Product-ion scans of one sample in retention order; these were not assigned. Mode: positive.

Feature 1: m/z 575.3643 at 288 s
145.0651=6|220.0012=5|262.0610=5|276.1833=5|291.1510=4|299.1936=5|315.1582=5|331.2103=5|419.2181=6|430.2676=5|445.0074=5|486.3014=5|521.5300=4|528.7567=7|531.3428=5|536.0980=4|537.3534=5|548.3347=5|566.7708=5|573.2920=5|573.3861=4|575.3682=100

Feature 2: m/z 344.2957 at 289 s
83.0859=3|183.1778=10|240.2327=100|241.2351=31|242.2434=6

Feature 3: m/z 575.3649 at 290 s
89.0678=4|117.0908=3|133.0948=5|177.1154=4|228.8167=4|272.1524=3|275.1486=3|307.1763=3|313.1740=3|315.1800=3|385.2414=6|425.0754=3|443.2948=3|472.3813=3|487.3167=8|505.3354=5|505.5558=4|513.1830=3|530.9681=3|556.4101=3|572.0325=3|575.3679=100

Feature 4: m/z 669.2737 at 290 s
135.9674=9|168.0914=10|169.1004=11|221.1299=11|227.1511=19|243.8862=10|283.1535=9|303.0818=9|307.1288=10|331.2978=10|347.2548=9|371.1872=10|384.2641=10|429.1784=11|489.2039=12|500.3583=14|609.2510=27|610.2916=9|611.6148=10|619.0219=9|666.8938=13|669.2698=100

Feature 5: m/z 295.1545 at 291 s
81.0726=31|133.1021=35|135.1183=29|137.0589=26|145.0073=31|165.0653=59|171.1132=24|187.0341=37|235.1307=100|242.8416=26|255.1789=38

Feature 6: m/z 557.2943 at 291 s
80.9458=7|115.0727=7|126.0911=7|165.0899=10|175.1322=17|177.1308=7|189.1107=7|218.0875=8|243.1488=7|263.1194=7|270.0839=8|373.2157=7|409.2488=7|416.3011=9|481.2786=10|519.3204=10|537.3964=7|538.2343=7|541.3922=12|542.3882=9|554.2792=7|557.3004=100

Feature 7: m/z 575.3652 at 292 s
102.0694=6|115.0756=8|131.0749=5|217.1559=4|242.9735=5|252.1245=4|254.2044=5|325.2851=4|353.2148=5|429.2794=6|442.2666=4|455.3098=5|470.9421=6|488.3120=4|492.3063=7|541.9542=5|549.2249=4|553.6530=5|572.3170=4|573.2675=6|573.3901=5|575.3678=100

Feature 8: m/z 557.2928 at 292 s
131.0747=11|161.1347=5|168.1170=5|175.1400=6|206.0476=5|213.0739=6|231.1792=8|241.0229=6|304.1809=6|355.2285=7|357.2013=6|357.2779=6|391.1865=7|474.9589=6|493.2581=6|494.2334=7|541.3933=12|554.2836=7|554.8043=6|555.2292=8|555.2845=8|557.2940=100

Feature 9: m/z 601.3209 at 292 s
116.0777=5|127.0410=6|133.0880=5|160.9963=6|176.9562=4|187.0782=5|188.0984=4|241.1595=4|289.1839=4|324.1650=4|388.3576=5|393.1972=8|431.2217=6|519.2520=4|531.2568=4|542.1544=5|552.9479=6|583.2543=5|598.3101=5|599.1487=5|599.2811=14|601.3226=100

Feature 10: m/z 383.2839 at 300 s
171.1381=100|172.1429=12|365.2537=14

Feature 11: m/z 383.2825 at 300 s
147.1167=3|171.1381=100|172.1403=12|365.2556=8|366.2578=8

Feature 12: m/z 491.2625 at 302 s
164.0792=7|173.0762=8|200.1410=7|237.3020=9|243.1473=7|270.1549=8|289.0794=9|293.2045=9|315.2041=7|321.1207=8|331.1082=7|395.2252=9|412.4625=11|428.3756=8|439.8228=8|440.2183=11|473.2506=10|475.3448=8|488.9776=8|489.2712=54|489.3158=13|491.2630=100

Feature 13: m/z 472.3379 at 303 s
133.0861=3|171.1382=100|172.1420=9|453.3063=16|454.3093=6|470.3316=9

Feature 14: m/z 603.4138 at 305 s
89.0599=7|133.0867=5|171.1378=100|172.1416=9|585.3845=16|586.3870=5|603.4135=15

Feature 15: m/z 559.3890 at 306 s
89.0603=5|133.0862=4|171.1380=100|172.1425=11|541.3604=19|542.3600=4|559.3864=10

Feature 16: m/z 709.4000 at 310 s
131.0859=3|171.1385=7|178.1206=4|184.1172=3|231.0922=3|269.1560=4|272.7391=3|309.2585=5|317.1712=4|337.2473=4|361.1368=4|373.2706=3|374.2705=3|391.2842=9|400.9704=4|407.2090=3|413.2664=62|414.2697=6|457.1943=4|498.3111=3|533.3614=4|709.4000=100

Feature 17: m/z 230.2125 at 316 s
83.0834=10|166.0563=5|184.2095=14|202.2176=38|212.2034=17|230.2143=100

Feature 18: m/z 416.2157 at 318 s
119.0854=100|120.0880=11|135.0800=14|416.2147=4

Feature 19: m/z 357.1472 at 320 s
79.0529=5|116.9820=5|119.0840=9|142.1297=6|143.0839=8|159.0079=5|167.1034=5|189.0954=6|202.0445=10|205.1578=9|223.1662=6|237.1791=5|238.1415=5|261.0020=5|314.1896=6|325.1667=9|342.2181=9|352.7815=6|354.1099=5|355.2526=8|357.1455=100

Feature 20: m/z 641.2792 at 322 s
129.0689=6|144.0896=4|156.0762=3|199.1503=15|200.1541=3|259.1703=8|267.1596=3|323.2525=5|390.1896=3|401.2018=6|460.2396=5|461.2108=7|519.2487=4|521.2366=14|522.2434=8|579.2796=10|581.2535=22|582.2664=5|583.2676=4|638.3971=4|639.2951=39|641.2797=100

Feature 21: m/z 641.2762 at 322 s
128.0608=2|131.0830=5|143.0866=4|173.1313=2|197.1273=3|199.1479=18|200.1506=3|259.1691=3|313.2834=2|339.1933=3|401.1953=2|459.2344=3|461.2138=3|519.2598=4|521.2302=4|561.2842=3|579.2800=6|580.2751=4|581.2574=16|582.2710=4|639.2962=43|641.2791=100

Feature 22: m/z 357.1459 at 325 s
81.0675=6|95.0819=4|101.0594=6|121.0652=4|133.0646=9|145.0981=4|156.0129=5|171.1093=4|191.1212=3|234.1826=4|235.1620=4|254.1051=7|276.1686=5|314.1738=8|315.1741=4|331.1945=5|332.1889=5|333.1978=4|333.3035=3|337.2351=6|339.2272=5|357.1468=100

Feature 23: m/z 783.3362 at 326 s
95.0854=8|137.1030=6|157.1055=5|239.1799=5|254.3063=6|281.1956=10|290.2108=5|313.0656=5|423.1761=13|471.1988=12|543.2569=11|623.0352=8|652.0718=6|680.1772=5|699.3087=6|723.3255=13|724.3831=6|737.4343=5|779.3784=6|780.3973=7|780.8835=5|783.3458=100

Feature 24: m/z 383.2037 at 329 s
107.0864=4|125.0947=14|133.1012=4|135.1147=5|138.9452=8|145.1000=6|157.0912=5|175.1089=5|213.2150=4|221.1398=5|243.1780=4|246.1498=6|250.9973=4|324.1869=5|325.1911=4|331.2555=5|360.2427=5|363.2888=6|372.2520=6|381.1763=5|381.2445=8|383.2056=100

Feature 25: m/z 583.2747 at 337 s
87.0392=3|119.0862=4|201.1653=11|202.1679=4|401.2251=9|403.2078=3|461.2469=10|463.2288=11|463.2891=3|465.3018=4|521.2681=9|522.2756=6|523.2471=12|525.2554=4|581.1862=4|581.2943=100|583.2773=100

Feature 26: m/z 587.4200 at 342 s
89.0603=5|133.0864=6|199.1695=100|200.1735=12|569.3890=22|570.3936=7|587.4200=20

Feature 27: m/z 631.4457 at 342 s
89.0599=6|133.0861=5|199.1693=100|200.1721=16|613.4171=16|614.4189=4|631.4458=18

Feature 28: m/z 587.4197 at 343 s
89.0599=4|133.0862=6|199.1690=100|200.1719=13|569.3893=22|570.3918=6|587.4185=19

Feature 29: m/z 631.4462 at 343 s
89.0605=5|133.0853=6|199.1695=100|200.1720=12|613.4172=12|614.4196=4|631.4472=20

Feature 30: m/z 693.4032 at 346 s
121.0165=4|131.0693=4|133.0872=10|149.0925=5|149.1391=5|189.0254=5|201.1093=5|227.2046=7|271.2035=5|349.1812=18|365.0884=5|365.1968=5|371.1162=4|371.1604=20|387.7224=6|552.5389=5|617.4144=5|664.0295=4|689.4304=6|690.4507=6|691.4622=13|693.4084=100

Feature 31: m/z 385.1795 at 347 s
81.0701=8|95.0850=8|160.1067=6|184.9857=8|189.1705=8|215.0515=8|237.0846=8|265.2199=8|266.1167=11|278.1351=6|323.2966=5|327.2725=5|342.2072=12|343.2090=6|360.2321=5|361.0985=6|367.2671=6|378.2341=8|381.2006=8|383.2532=7|385.1789=100

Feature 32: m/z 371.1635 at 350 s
95.0848=5|113.0968=5|133.1041=6|161.1298=8|195.1030=6|198.0920=6|205.1209=5|231.0855=10|251.1997=6|320.1437=11|328.1732=8|328.2060=6|336.2908=7|341.2244=5|346.2180=8|353.1495=7|369.1544=4|369.2498=7|371.1639=100

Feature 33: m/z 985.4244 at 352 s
145.0995=5|155.0912=7|167.0827=6|198.1361=6|211.1477=9|235.1508=8|237.2201=6|388.1648=6|407.2352=5|565.2723=5|644.0231=11|657.3482=5|712.1000=7|744.3571=7|745.3185=7|865.3959=11|923.4300=8|925.3764=7|925.4141=9|981.5018=7|983.4419=28|985.4288=100

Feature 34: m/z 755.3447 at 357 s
117.0694=5|159.1160=4|171.1163=4|171.1396=4|183.1141=5|253.1936=15|254.1991=5|313.2186=7|455.2425=4|515.2614=4|575.2858=4|633.3242=5|635.3018=17|636.3074=4|693.3458=7|694.3457=4|695.3289=32|696.3198=9|752.4003=4|753.3723=21|753.4979=100|755.3446=94

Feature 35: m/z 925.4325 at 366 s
133.0848=9|133.1004=12|237.1661=9|249.1630=8|363.2715=8|425.2637=8|485.2905=6|567.3290=10|625.3273=8|685.3554=9|686.3604=7|747.3846=6|805.4022=18|808.4028=10|825.5569=13|865.4266=21|867.3912=7|921.4977=7|922.0079=8|922.4731=7|923.5717=8|925.4430=100

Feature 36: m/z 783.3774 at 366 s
341.2360=7|421.2683=9|483.2697=21|493.8066=8|541.3104=19|543.2941=9|600.3154=10|601.3305=18|603.3091=13|661.3627=20|663.3586=14|721.3836=35|722.3803=7|723.3503=25|724.3613=17|779.3931=21|779.9702=8|780.3922=19|781.3312=11|781.4009=98|781.5043=8|783.3812=100

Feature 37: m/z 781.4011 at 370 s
89.0608=12|147.1156=9|177.1106=8|190.1093=8|221.1373=9|281.2249=7|421.2671=9|481.2993=12|483.2690=8|541.3099=19|601.3322=11|603.3204=9|721.3735=30|723.3488=21|778.4468=9|778.5276=11|778.9661=7|779.3845=20|779.4231=15|779.4877=8|779.5112=9|781.4000=100

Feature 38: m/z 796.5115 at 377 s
227.2008=2|228.2038=2|595.3288=2|792.5591=2|793.4750=4|793.9821=2|794.4893=1|796.5123=100

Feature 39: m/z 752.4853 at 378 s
227.2003=2|228.2042=2|551.3049=3|749.4510=2|749.9495=2|752.4855=100

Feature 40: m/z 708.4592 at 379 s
227.1998=2|507.2773=2|705.4236=2|705.9276=1|708.4594=100

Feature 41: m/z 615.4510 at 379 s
89.0600=5|133.0861=5|227.2006=100|228.2040=15|597.4211=14|598.4252=5|615.4506=13

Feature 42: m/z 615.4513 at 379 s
89.0603=5|133.0863=6|227.2008=100|228.2042=16|597.4216=18|598.4248=6|615.4514=20

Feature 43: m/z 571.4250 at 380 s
89.0599=4|133.0866=4|227.2009=100|228.2042=16|553.3949=17|554.3998=6|571.4262=10

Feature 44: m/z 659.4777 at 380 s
89.0596=6|133.0857=7|227.2010=100|228.2042=17|641.4481=12|642.4509=3|659.4774=18

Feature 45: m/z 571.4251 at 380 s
89.0601=3|133.0863=5|227.2007=100|228.2043=16|553.3958=18|554.3983=5|571.4260=10

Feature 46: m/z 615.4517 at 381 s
89.0605=5|133.0856=6|227.2008=100|228.2043=15|597.4203=12|598.4249=5|615.4518=15

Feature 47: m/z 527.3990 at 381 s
89.0599=3|133.0863=3|227.2009=100|228.2042=16|509.3688=16|510.3721=4|527.3979=5

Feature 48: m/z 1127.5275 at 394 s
119.0881=6|182.1040=5|187.1480=7|199.1463=9|213.1597=5|303.1716=6|403.3005=5|464.3171=6|707.3712=6|767.4273=5|827.4144=10|887.4362=9|945.4771=8|947.4816=7|948.4850=7|1007.4852=9|1008.4939=12|1065.5160=11|1067.5193=11|1069.5067=7|1125.5455=44|1127.5255=100

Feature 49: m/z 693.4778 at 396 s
93.0708=8|99.0823=5|133.0857=11|177.1122=6|303.2220=5|325.2754=7|326.3011=5|327.2923=5|354.2209=7|552.5359=32|553.5436=5|577.3407=5|609.3891=6|637.3599=16|657.3852=6|690.0547=7|690.4301=8|690.4966=6|691.1009=5|691.3367=5|691.3873=6|693.4705=100

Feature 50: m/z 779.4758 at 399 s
133.0869=7|135.1153=3|171.1350=2|172.1258=3|177.1223=2|221.1354=2|227.1981=5|228.2081=5|483.3166=3|543.3345=4|587.7341=2|645.3597=3|724.4089=3|742.4554=2|745.4215=3|775.4816=5|775.5317=7|776.4321=3|776.4913=11|776.8331=4|777.5001=8|779.4747=100

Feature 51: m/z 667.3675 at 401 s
89.0583=3|133.0852=5|145.0872=3|227.2030=25|228.2041=6|321.2406=8|325.2747=15|367.2636=7|427.2929=6|487.2993=8|489.3117=3|547.3250=22|548.3288=4|605.3503=6|607.3466=26|608.3472=13|663.4344=4|664.3943=4|664.4694=4|665.3313=5|665.3896=21|667.3690=100

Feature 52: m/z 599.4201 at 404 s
89.0615=8|133.0867=7|177.1177=5|205.1040=3|227.2006=100|228.2049=15|255.2299=6|599.4152=23

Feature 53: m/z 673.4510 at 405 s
87.0471=3|89.0611=4|133.0870=3|135.1176=2|238.1280=2|255.2332=2|267.0810=2|311.2638=2|375.1941=3|430.3434=2|431.3251=5|491.3259=3|537.3538=2|559.3391=2|597.3642=3|597.4630=2|669.8625=2|670.4031=2|670.4824=2|670.9731=2|671.3786=4|673.4529=100

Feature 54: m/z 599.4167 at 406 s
87.0439=4|133.0848=3|134.0919=4|177.1080=4|227.2006=100|228.2041=16|255.2300=5|582.3910=3|597.3731=5|597.4568=3|599.4251=19

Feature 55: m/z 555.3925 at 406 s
133.0834=5|133.1028=4|227.2008=100|228.2023=13|255.2312=13|257.2252=5|493.3136=3|552.8697=4|553.3030=4|553.3384=8|555.3900=10

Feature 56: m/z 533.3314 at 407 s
80.0548=4|81.0704=4|89.0601=17|95.0874=5|144.0790=6|177.1107=9|211.2041=5|227.2022=42|255.2343=82|256.2331=28|315.7172=4|325.2758=9|337.2321=5|377.2065=5|378.6693=4|509.3587=4|522.3468=5|522.8442=7|530.3007=15|531.3099=18|531.3823=55|533.3304=100

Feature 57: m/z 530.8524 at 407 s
89.0602=8|133.0871=5|134.0983=4|135.1212=4|161.1283=6|166.0891=4|177.1134=10|221.1324=4|232.1376=4|255.2318=100|256.2329=15|257.2322=4|275.2437=4|287.1518=4|293.2038=5|377.2067=4|417.2418=3|417.7404=7|457.2744=18|520.3599=5|522.3501=7|529.3021=77

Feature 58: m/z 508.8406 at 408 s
89.0599=11|133.0870=8|142.0265=3|166.0891=7|177.1099=5|188.0999=3|227.2019=100|228.2040=10|232.1283=3|255.2316=89|256.2356=17|500.3189=4|506.3169=3|507.2897=9|508.8387=3

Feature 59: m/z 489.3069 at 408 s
81.0701=3|85.1024=4|89.0603=15|135.1164=4|155.1022=3|177.1053=4|178.1167=3|199.1312=3|227.2008=18|228.2070=3|232.1301=3|233.2301=3|234.2377=3|255.2309=89|256.2360=11|293.2427=5|353.2711=4|413.2968=5|486.2917=4|486.8096=3|487.3597=35|489.3035=100

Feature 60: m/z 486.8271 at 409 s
95.0848=5|123.1138=4|133.0853=5|166.0896=5|177.1179=5|211.2054=6|232.1275=3|236.1483=4|255.2320=100|256.2356=17|315.2097=4|373.7091=3|413.2487=4|478.3208=4|478.8138=5|485.2771=19

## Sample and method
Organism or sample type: Homo sapiens
MS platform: maXis
Study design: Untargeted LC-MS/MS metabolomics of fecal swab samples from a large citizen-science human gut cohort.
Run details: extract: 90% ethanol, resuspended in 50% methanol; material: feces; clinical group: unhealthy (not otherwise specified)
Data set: AmericanGut3K dataset
Keywords: Fecal
MassIVE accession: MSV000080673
